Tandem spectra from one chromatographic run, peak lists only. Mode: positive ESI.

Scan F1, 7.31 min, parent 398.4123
vs (> 60 %): 379.1497
s (25–60 %): 149.1156 206.9299 280.0217 335.1639 381.2204 382.2120
m (5–25 %): 147.1331 155.0992 241.1780 253.1341 259.0753 271.1992 284.9597 328.1475 361.1505 363.2814 388.0761

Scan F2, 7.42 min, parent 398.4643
vs (> 60 %): 361.2082 379.0755 381.1085
s (25–60 %): 212.0218 227.0167 310.0745 363.1744 379.3163 388.1944
m (5–25 %): 201.1812 219.2094 251.0846 311.0959 314.2404 325.1786 352.1157 353.6789 384.1155

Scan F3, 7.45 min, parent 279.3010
vs (> 60 %): 259.1677
s (25–60 %): 171.0844 179.1980 207.1239 261.0052 262.1964 264.0829
m (5–25 %): 125.1155 134.9615 139.1158 151.0708 204.0550 206.9013 227.1470 231.1038 236.0841 249.0279 264.9092

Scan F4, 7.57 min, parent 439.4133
vs (> 60 %): 421.2251
s (25–60 %): 267.1674
m (5–25 %): 171.0745 209.1070 249.1957 265.1584 281.1757 283.0992 284.1708 285.1734 375.1984 393.2003 403.2123 404.2141 419.2144 420.2226 422.2159 423.2393

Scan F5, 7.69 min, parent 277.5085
vs (> 60 %): 207.0753
s (25–60 %): 208.0365 245.0729
m (5–25 %): 111.1124 125.0800 133.1046 147.0857 165.0201 174.9378 181.0013 199.1697 203.0723 217.0817 227.0306 231.1476 233.0934 241.2092 259.1906

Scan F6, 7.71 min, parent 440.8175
vs (> 60 %): 421.2422 423.2436
s (25–60 %): 403.1993 405.2530 422.2581
m (5–25 %): 171.0909 265.1674 267.1286 281.1169 285.1189 325.1425 335.1509 341.1725 351.1440 353.2183 387.2379 406.2189 424.2060

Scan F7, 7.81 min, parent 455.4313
vs (> 60 %): 437.2097
s (25–60 %): 283.1434 438.2214
m (5–25 %): 265.0853 281.1004 300.1956 301.1469 401.1969 419.2503 420.2108 436.2650 439.2591
w (≤ 5 %): 255.1555 263.0427 351.2128 411.1984 418.2903 421.3270

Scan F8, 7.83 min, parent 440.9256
vs (> 60 %): 421.2364 423.2599
s (25–60 %): 403.2326 405.2175 422.2220
m (5–25 %): 267.1745 281.1536 283.1441 285.1910 305.1290 307.1115 311.1201 323.1750 387.2507 393.0989 404.2389 406.2335 424.2498

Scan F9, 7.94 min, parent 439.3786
vs (> 60 %): 285.1548
s (25–60 %): 267.1611 284.1817 421.2310
m (5–25 %): 155.1127 265.1847 266.1978 268.1814 283.1883 286.1072 293.1569 403.2480 422.1866
w (≤ 5 %): 213.1288 241.1626 249.1752 385.2095 419.2301

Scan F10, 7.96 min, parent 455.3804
vs (> 60 %): 437.1943
s (25–60 %): 419.2485 436.2631 438.2513
m (5–25 %): 281.0898 282.1411 283.1412 285.1144 297.0559 300.0823 301.1162 339.2004 391.2572 401.1660 409.2640 418.2252 420.2339 439.2105

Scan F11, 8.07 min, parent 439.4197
vs (> 60 %): 267.1479 285.1422
s (25–60 %): 284.1269 421.2433
m (5–25 %): 155.0922 241.0885 265.0977 266.1241 268.1441 283.0898 286.1697 293.1254 385.2335 403.2399 422.2742
w (≤ 5 %): 213.0779 294.1374 423.2047

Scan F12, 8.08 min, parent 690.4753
vs (> 60 %): 672.1302
s (25–60 %): 673.0867
m (5–25 %): 371.9839 373.0167 654.1396 655.1286 674.1602
w (≤ 5 %): 354.0294 374.0132 522.0842 588.2256 602.0700 603.0919 628.0365 646.0668 648.0590 656.0790 688.3781

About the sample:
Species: Fungi
Acquired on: amaZon X
Preparation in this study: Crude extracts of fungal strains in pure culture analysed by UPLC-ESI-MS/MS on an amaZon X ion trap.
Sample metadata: material: crude extract of pure fungal culture; method: UPLC-ESI-MS/MS, amaZon X; setting: root endosphere isolate
Project: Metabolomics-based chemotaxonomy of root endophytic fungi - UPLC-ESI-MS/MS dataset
